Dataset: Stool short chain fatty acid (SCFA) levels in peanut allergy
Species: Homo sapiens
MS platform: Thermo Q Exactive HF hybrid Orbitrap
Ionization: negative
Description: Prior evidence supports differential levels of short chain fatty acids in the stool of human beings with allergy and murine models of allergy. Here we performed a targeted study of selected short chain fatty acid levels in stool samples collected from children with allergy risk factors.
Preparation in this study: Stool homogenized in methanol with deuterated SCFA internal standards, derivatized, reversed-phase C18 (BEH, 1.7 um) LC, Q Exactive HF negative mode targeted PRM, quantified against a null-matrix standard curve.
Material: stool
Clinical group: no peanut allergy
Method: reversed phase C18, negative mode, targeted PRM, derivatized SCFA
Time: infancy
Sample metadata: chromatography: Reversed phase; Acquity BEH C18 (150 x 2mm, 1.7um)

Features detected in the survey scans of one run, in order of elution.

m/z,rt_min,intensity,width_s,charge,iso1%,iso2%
225.9157,8.78,5.6e3,1,-,-,-
170.9867,8.79,1.5e4,4,-,-,-
362.9414,8.79,7.3e3,26,-,-,-
333.8984,8.79,6.5e3,3,-,-,-
277.0307,8.79,6.1e3,2,-,-,-
162.9980,8.79,5.9e3,8,-,-,-
278.9902,8.79,7.2e3,15,-,-,-
307.8753,8.79,6.3e3,3,-,-,-
230.9089,8.79,6.1e3,2,-,-,-
319.0687,8.79,8.5e3,2,-,-,-
185.0062,8.79,7.0e3,15,-,-,-
411.0104,8.79,6.4e3,13,-,-,-
284.9806,8.79,5.7e3,1,-,-,-
306.9824,8.80,1.7e4,10,-,-,-
174.9971,8.80,8.0e3,8,-,-,-
153.8677,8.80,7.1e3,10,-,-,-
207.8775,8.80,6.5e3,4,-,-,-
394.8875,8.80,7.9e3,1,-,-,-
183.0060,8.80,6.8e3,2,-,-,-
356.0237,8.80,6.7e3,2,-,-,-
235.8617,8.81,2.0e4,6,-,-,-
309.8567,8.81,1.3e4,61,-,-,-
471.2429,8.81,7.9e3,1,-,-,-
252.9942,8.81,7.0e3,6,-,-,-
197.0755,8.81,6.8e3,5,-,-,-
387.0102,8.81,1.1e4,57,-,-,-
233.9467,8.81,8.8e3,28,-,-,-
367.7689,8.81,7.7e3,3,-,-,-
182.9767,8.81,6.4e3,6,-,-,-
385.0111,8.81,6.1e3,2,-,-,-
236.0024,8.81,5.9e3,2,-,-,-
283.0577,8.82,6.1e3,3,-,-,-
266.0421,8.82,2.4e4,2,-,-,-
207.0247,8.82,9.8e3,47,-,-,-
377.0447,8.82,7.4e3,15,-,-,-
327.0476,8.82,7.4e3,3,-,-,-
250.8876,8.82,1.0e4,59,-,-,-
299.0324,8.82,7.4e3,1,-,-,-
425.0260,8.82,6.3e3,2,-,-,-
483.3332,8.83,9.2e3,2,-,-,-
249.0156,8.83,7.6e3,8,-,-,-
183.0059,8.83,6.7e3,3,-,-,-
292.0942,8.83,6.4e3,1,-,-,-
261.8926,8.83,5.7e3,2,-,-,-
202.9970,8.83,6.3e3,3,-,-,-
235.9901,8.84,2.0e4,10,-,-,-
315.8335,8.84,1.0e4,60,-,-,-
347.0137,8.84,8.1e3,5,-,-,-
259.8561,8.84,8.0e3,40,-,-,-
379.1879,8.84,7.9e3,1,-,-,-
472.1590,8.84,7.1e3,2,-,-,-
186.9289,8.84,6.0e3,3,-,-,-
277.0306,8.84,5.9e3,2,-,-,-
260.9968,8.84,1.0e4,17,-,-,-
333.8985,8.84,6.1e3,3,-,-,-
433.8717,8.85,7.6e3,7,-,-,-
361.9154,8.85,7.3e3,1,-,-,-
359.9185,8.85,7.0e3,1,-,-,-
477.0384,8.85,6.6e3,7,-,-,-
164.9281,8.85,1.3e4,7,-,-,-
355.0037,8.85,7.1e3,20,-,-,-
153.0160,8.86,5.9e3,6,-,-,-
385.0309,8.86,7.6e3,6,-,-,-
271.0412,8.86,7.4e3,9,-,-,-
317.8306,8.86,6.4e3,6,-,-,-
243.0061,8.86,1.9e4,45,-,-,-
183.0066,8.86,7.2e3,4,-,-,-
272.9969,8.86,6.9e3,9,-,-,-
307.8751,8.86,6.6e3,2,-,-,-
185.0272,8.86,5.9e3,1,-,-,-
195.9241,8.86,5.8e3,2,-,-,-
164.9961,8.87,7.6e3,2,-,-,-
192.8899,8.87,7.2e3,2,-,-,-
329.0432,8.87,7.0e3,5,-,-,-
214.0483,8.87,6.4e3,2,-,-,-
222.9109,8.87,6.0e3,3,-,-,-
229.9939,8.87,1.1e4,19,-,-,-
253.1083,8.87,7.6e3,3,-,-,-
234.9835,8.87,7.3e3,2,-,-,-
314.8510,8.87,6.2e3,3,-,-,-
333.0545,8.88,7.3e3,3,-,-,-
186.9983,8.88,6.2e3,2,-,-,-
233.0242,8.88,5.7e3,2,-,-,-
153.8677,8.89,7.6e3,4,-,-,-
236.0022,8.89,5.8e3,4,-,-,-
235.8607,8.89,2.0e4,4,-,-,-
168.8356,8.89,1.2e4,59,-,-,-
174.9969,8.89,9.3e3,6,-,-,-
367.0402,8.89,7.4e3,3,-,-,-
325.9014,8.89,6.2e3,4,-,-,-
300.9918,8.90,1.9e4,34,-,-,-
362.9413,8.90,7.2e3,6,-,-,-
322.1412,8.90,7.2e3,2,-,-,-
350.9926,8.90,6.2e3,2,-,-,-
343.0226,8.91,7.6e3,9,-,-,-
254.8922,8.91,7.2e3,3,-,-,-
332.9977,8.91,1.5e4,28,-,-,-
290.0422,8.91,9.9e3,3,-,-,-
201.9320,8.91,8.6e3,42,-,-,-
187.9413,8.91,8.4e3,57,-,-,-
380.9997,8.91,6.6e3,5,-,-,-
342.8252,8.91,6.1e3,1,-,-,-
383.0870,8.91,3.0e4,3,-,-,-
296.8905,8.91,8.5e3,43,-,-,-
377.0445,8.91,7.1e3,5,-,-,-
195.0047,8.91,6.9e3,27,-,-,-
150.9460,8.91,6.7e3,3,-,-,-
327.9922,8.91,6.6e3,5,-,-,-
227.9666,8.91,6.5e3,7,-,-,-
405.0011,8.91,6.1e3,2,-,-,-
440.0484,8.92,1.8e4,3,-,-,-
162.0301,8.92,1.6e4,3,-,-,-
236.7588,8.92,1.5e4,4,-,-,-
277.0116,8.92,1.2e4,21,-,-,-
320.8912,8.92,1.0e4,60,-,-,-
159.1018,8.92,1.0e4,11,-,-,-
259.9339,8.92,7.1e3,14,-,-,-
409.0143,8.92,6.5e3,3,-,-,-
184.8952,8.92,6.0e3,7,-,-,-
409.0508,8.92,5.7e3,2,-,-,-
262.0471,8.92,2.2e4,3,-,-,-
411.1164,8.92,1.0e4,2,-,-,-
219.9230,8.92,7.8e3,2,-,-,-
180.8125,8.92,7.4e3,3,-,-,-
278.9901,8.92,7.1e3,2,-,-,-
187.8731,8.92,6.1e3,3,-,-,-
164.9962,8.92,6.0e3,2,-,-,-
305.0071,8.93,2.6e4,37,-,-,-
170.9867,8.93,1.9e4,6,-,-,-
437.0987,8.93,8.7e3,2,-,-,-
467.0673,8.93,8.0e3,2,-,-,-
226.9006,8.93,6.8e3,8,-,-,-
224.9212,8.93,6.0e3,1,-,-,-
312.9731,8.93,1.3e4,8,-,-,-
469.2270,8.93,9.7e3,3,-,-,-
275.9063,8.93,7.3e3,5,-,-,-
425.0261,8.93,6.2e3,2,-,-,-
217.0291,8.94,6.7e3,6,-,-,-
192.8899,8.94,6.2e3,2,-,-,-
333.9384,8.94,5.8e3,3,-,-,-
442.8945,8.94,9.8e3,3,-,-,-
272.9969,8.94,9.8e3,11,-,-,-
343.0226,8.94,8.4e3,8,-,-,-
166.9071,8.94,7.9e3,7,-,-,-
201.0540,8.94,6.9e3,4,-,-,-
174.9144,8.95,7.6e3,6,-,-,-
256.8898,8.95,6.7e3,2,-,-,-
237.1107,8.95,1.5e4,4,-,-,-
201.1129,8.95,7.5e3,7,-,-,-
256.8464,8.95,7.1e3,9,-,-,-
299.0324,8.95,6.3e3,1,-,-,-
317.8305,8.95,5.7e3,3,-,-,-
199.8046,8.96,1.6e4,60,-,-,-
294.0103,8.96,1.5e4,25,-,-,-
216.9370,8.96,7.8e3,15,-,-,-
234.9835,8.96,6.6e3,10,-,-,-
154.0137,8.96,6.2e3,3,-,-,-
174.9973,8.96,1.0e4,10,-,-,-
228.9028,8.96,9.0e3,55,-,-,-
181.0093,8.96,6.0e3,7,-,-,-
253.0306,8.97,1.1e4,8,-,-,-
403.8788,8.97,7.1e3,17,-,-,-
466.9975,8.97,6.0e3,4,-,-,-
259.0205,8.97,5.7e3,2,-,-,-
190.9932,8.97,2.6e4,18,-,-,-
261.8925,8.97,7.2e3,2,-,-,-
343.0026,8.97,6.6e3,7,-,-,-
207.8776,8.97,6.0e3,4,-,-,-
418.9966,8.98,7.6e3,2,-,-,-
195.0070,8.98,6.2e3,2,-,-,-
292.0109,8.98,8.2e3,8,-,-,-
215.0134,8.98,7.6e3,31,-,-,-
189.8885,8.98,7.2e3,2,-,-,-
327.9922,8.98,6.9e3,10,-,-,-
433.8719,8.98,7.6e3,14,-,-,-
287.0125,8.98,7.6e3,3,-,-,-
158.8923,8.98,7.6e3,13,-,-,-
365.0046,8.98,7.6e3,3,-,-,-
230.9088,8.98,6.9e3,5,-,-,-
284.9806,8.98,5.9e3,5,-,-,-
278.9902,8.98,5.7e3,1,-,-,-
469.2812,8.99,1.1e4,3,-,-,-
249.9639,8.99,8.2e3,6,-,-,-
330.8995,8.99,7.7e3,2,-,-,-
333.8986,8.99,6.7e3,8,-,-,-
443.0164,8.99,6.5e3,4,-,-,-
150.9460,8.99,7.1e3,4,-,-,-
164.9280,9.00,1.0e4,2,-,-,-
176.9514,9.00,9.5e3,13,-,-,-
226.9178,9.00,7.9e3,6,-,-,-
294.9988,9.00,7.9e3,6,-,-,-
275.9063,9.00,6.7e3,2,-,-,-
202.9970,9.00,6.5e3,2,-,-,-
447.0281,9.00,6.3e3,1,-,-,-
236.0020,9.00,6.1e3,3,-,-,-
216.0129,9.00,7.3e3,6,-,-,-
162.9980,9.00,7.1e3,4,-,-,-
271.0413,9.01,6.3e3,6,-,-,-
192.8899,9.01,6.2e3,7,-,-,-
317.0431,9.01,8.8e3,15,-,-,-
229.9009,9.01,8.6e3,7,-,-,-
309.0146,9.01,7.9e3,2,-,-,-
374.0141,9.01,6.2e3,3,-,-,-
185.0272,9.01,5.6e3,3,-,-,-
235.9905,9.02,2.0e4,7,-,-,-
207.9842,9.02,6.7e3,4,-,-,-
395.0153,9.02,6.6e3,1,-,-,-
188.9326,9.02,6.1e3,4,-,-,-
339.0283,9.02,6.1e3,4,-,-,-
166.9072,9.02,5.8e3,2,-,-,-
190.9932,9.02,2.5e4,9,-,-,-
349.0299,9.02,6.6e3,9,-,-,-
324.0171,9.02,6.6e3,3,-,-,-
342.8252,9.02,6.1e3,5,-,-,-
257.9191,9.02,5.9e3,3,-,-,-
227.0115,9.02,5.7e3,3,-,-,-
337.1873,9.03,1.1e4,4,-,-,-
411.0102,9.03,9.0e3,22,-,-,-
269.0256,9.03,8.2e3,22,-,-,-
242.8747,9.03,6.6e3,3,-,-,-
235.8506,9.03,6.0e3,3,-,-,-
407.0353,9.03,5.8e3,2,-,-,-
150.9460,9.03,8.3e3,5,-,-,-
418.9967,9.03,6.6e3,5,-,-,-
208.9840,9.04,1.8e4,26,-,-,-
324.8590,9.04,7.1e3,13,-,-,-
441.0210,9.04,5.9e3,2,-,-,-
183.0069,9.04,5.8e3,5,-,-,-
184.8954,9.04,6.1e3,2,-,-,-
330.8997,9.04,5.9e3,2,-,-,-
347.2443,9.05,2.7e4,3,-,-,-
487.2378,9.05,2.4e4,3,1,33,-
220.9841,9.05,8.1e3,5,-,-,-
377.0446,9.05,7.7e3,12,-,-,-
153.8677,9.05,7.6e3,6,-,-,-
299.0324,9.05,6.0e3,4,-,-,-
161.8933,9.05,7.1e3,12,-,-,-
252.9942,9.05,7.1e3,5,-,-,-
274.9927,9.05,6.7e3,5,-,-,-
217.0292,9.05,5.7e3,5,-,-,-
424.8187,9.06,5.9e3,5,-,-,-
186.8875,9.06,5.9e3,2,-,-,-
442.1486,9.06,9.8e3,3,-,-,-
309.0147,9.06,7.6e3,2,-,-,-
286.9763,9.06,6.9e3,5,-,-,-
425.0260,9.06,6.2e3,5,-,-,-
185.0062,9.06,6.0e3,2,-,-,-
217.0092,9.06,5.9e3,3,-,-,-
324.0171,9.07,6.4e3,2,-,-,-
401.1220,9.07,1.4e4,3,-,-,-
253.1083,9.08,2.4e4,10,-,-,-
198.9223,9.08,1.1e4,61,-,-,-
299.0267,9.08,1.0e4,2,-,-,-
347.0136,9.08,7.8e3,11,-,-,-
314.8743,9.08,7.7e3,2,-,-,-
251.8223,9.08,6.1e3,3,-,-,-
154.9179,9.08,5.8e3,5,-,-,-
236.0022,9.08,5.8e3,4,-,-,-
345.0322,9.08,1.2e4,2,-,-,-
363.0428,9.08,1.0e4,2,-,-,-
259.8561,9.08,8.5e3,2,-,-,-
174.9141,9.08,8.2e3,4,-,-,-
362.9414,9.08,8.0e3,3,-,-,-
395.0151,9.08,6.6e3,3,-,-,-
235.8610,9.09,2.0e4,5,-,-,-
275.9063,9.09,8.2e3,9,-,-,-
249.0156,9.09,6.7e3,5,-,-,-
207.8774,9.09,6.1e3,3,-,-,-
304.9176,9.10,8.2e3,4,-,-,-
201.9320,9.10,6.9e3,10,-,-,-
226.9005,9.10,6.6e3,9,-,-,-
459.0480,9.10,5.9e3,2,-,-,-
267.0263,9.10,1.1e4,42,-,-,-
253.0306,9.10,7.4e3,2,-,-,-
313.1649,9.10,6.9e3,2,-,-,-
308.1566,9.11,1.3e4,3,-,-,-
292.0110,9.11,7.3e3,7,-,-,-
166.9071,9.11,7.3e3,3,-,-,-
283.9471,9.11,6.2e3,5,-,-,-
281.1375,9.11,2.5e4,3,-,-,-
235.8637,9.11,9.1e3,2,-,-,-
442.8945,9.11,8.7e3,7,-,-,-
283.1345,9.11,8.4e3,2,-,-,-
200.9192,9.11,8.4e3,2,-,-,-
330.8995,9.11,8.1e3,3,-,-,-
235.9904,9.11,2.4e4,9,-,-,-
243.1479,9.11,7.2e3,2,-,-,-
362.9414,9.11,6.9e3,3,-,-,-
154.9274,9.11,5.7e3,2,-,-,-
334.1525,9.12,1.2e4,2,-,-,-
342.8251,9.12,7.5e3,2,-,-,-
333.0546,9.12,7.6e3,14,-,-,-
307.8909,9.12,7.2e3,3,-,-,-
317.8306,9.12,6.8e3,7,-,-,-
433.0122,9.13,8.6e3,16,-,-,-
427.0049,9.13,7.4e3,4,-,-,-
356.0236,9.13,9.9e3,14,-,-,-
286.9763,9.13,7.9e3,3,-,-,-
219.8624,9.13,7.6e3,4,-,-,-
195.0070,9.13,7.1e3,3,-,-,-
201.9057,9.14,1.3e4,60,-,-,-
453.2866,9.14,8.2e3,1,-,-,-
349.0297,9.14,8.5e3,6,-,-,-
201.9320,9.14,7.4e3,3,-,-,-
174.9138,9.14,6.7e3,2,-,-,-
415.1378,9.15,1.5e4,3,-,-,-
304.9175,9.15,8.1e3,3,-,-,-
376.9861,9.15,6.9e3,6,-,-,-
230.9089,9.15,6.3e3,8,-,-,-
377.0246,9.15,6.2e3,3,-,-,-
194.9054,9.15,9.1e3,59,-,-,-
219.9498,9.15,8.4e3,12,-,-,-
495.0291,9.15,7.6e3,5,-,-,-
259.8164,9.16,1.3e4,59,-,-,-
335.0539,9.16,8.5e3,5,-,-,-
227.9667,9.16,6.7e3,5,-,-,-
237.1011,9.16,1.6e4,3,-,-,-
212.9978,9.16,7.5e3,10,-,-,-
282.1098,9.17,1.5e4,4,-,-,-
152.0344,9.17,1.0e4,5,-,-,-
347.0137,9.17,6.9e3,1,-,-,-
346.9976,9.17,9.4e3,55,-,-,-
234.1581,9.17,6.6e3,2,-,-,-
190.9931,9.18,2.3e4,3,-,-,-
334.9927,9.18,1.1e4,3,-,-,-
365.0045,9.18,1.0e4,2,-,-,-
477.0383,9.18,8.2e3,15,-,-,-
256.8465,9.18,7.8e3,5,-,-,-
411.1853,9.18,1.0e4,2,-,-,-
481.0133,9.19,1.0e4,25,-,-,-
318.9824,9.19,1.0e4,16,-,-,-
343.0225,9.19,8.5e3,7,-,-,-
242.0138,9.19,7.5e3,4,-,-,-
375.0289,9.19,7.5e3,3,-,-,-
176.9515,9.19,6.0e3,2,-,-,-
329.8388,9.19,1.4e4,62,-,-,-
155.8733,9.19,8.3e3,11,-,-,-
384.9945,9.19,1.5e4,24,-,-,-
185.0026,9.19,1.0e4,18,-,-,-
393.0198,9.19,1.0e4,39,-,-,-
345.0181,9.19,9.8e3,29,-,-,-
224.9212,9.19,9.4e3,14,-,-,-
379.0402,9.19,9.1e3,22,-,-,-
405.0008,9.19,8.3e3,14,-,-,-
166.9072,9.19,7.0e3,3,-,-,-
181.9758,9.20,1.5e4,25,-,-,-
284.9968,9.20,1.2e4,15,-,-,-
321.0380,9.20,1.0e4,28,-,-,-
363.0089,9.21,1.7e4,9,-,-,-
297.0168,9.21,1.3e4,6,-,-,-
164.9280,9.21,1.1e4,5,-,-,-
301.0319,9.21,9.4e3,2,-,-,-
212.9105,9.21,9.1e3,45,-,-,-
233.9468,9.21,8.7e3,4,-,-,-
235.0201,9.21,3.1e4,14,-,-,-
152.9960,9.21,2.1e4,4,-,-,-
385.0106,9.21,1.6e4,13,-,-,-
237.0155,9.21,1.6e4,4,-,-,-
151.0392,9.22,2.3e4,19,-,-,-
230.9889,9.22,1.5e4,9,-,-,-
374.9069,9.22,2.7e4,3,-,-,-
354.0787,9.22,2.3e4,4,-,-,-
216.9927,9.22,2.3e4,19,-,-,-
367.0200,9.22,1.8e4,4,-,-,-
190.9932,9.23,2.8e4,6,-,-,-
344.9793,9.23,2.7e4,10,-,-,-
284.1316,9.23,2.6e4,4,-,-,-
252.9905,9.23,2.2e4,19,-,-,-
200.9976,9.23,2.2e4,17,-,-,-
196.9465,9.23,2.1e4,5,-,-,-
469.1882,9.23,1.8e4,2,-,-,-
353.0881,9.24,3.0e4,3,-,-,-
289.1539,9.24,3.0e4,3,-,-,-
489.3163,9.24,2.7e4,4,-,-,-
448.0421,9.24,1.8e4,4,-,-,-
283.0499,9.24,1.7e4,2,-,-,-
320.9978,9.25,3.0e4,19,-,-,-
306.1439,9.25,2.7e4,5,-,-,-
487.1788,9.25,2.6e4,4,-,-,-
254.9896,9.25,2.1e4,4,-,-,-
267.0074,9.25,1.9e4,3,-,-,-
257.0016,9.25,1.8e4,6,-,-,-
389.0773,9.25,2.9e4,4,-,-,-
358.1478,9.25,2.8e4,4,-,-,-
232.9318,9.25,1.7e4,5,-,-,-
317.0068,9.26,3.0e4,6,-,-,-
170.9867,9.26,2.7e4,6,-,-,-
235.8618,9.26,2.5e4,9,-,-,-
423.1664,9.26,1.7e4,4,-,-,-
274.9926,9.26,2.0e4,2,-,-,-
420.8417,9.26,1.5e4,13,-,-,-
166.0138,9.26,1.3e4,3,-,-,-
369.0194,9.27,2.7e4,5,-,-,-
332.9979,9.27,2.5e4,7,-,-,-
317.0893,9.27,2.2e4,2,-,-,-
312.9731,9.27,1.8e4,5,-,-,-
304.9140,9.27,1.8e4,2,-,-,-
162.0189,9.27,1.3e4,14,-,-,-
235.9884,9.27,1.2e4,2,-,-,-
229.8743,9.27,1.9e4,2,-,-,-
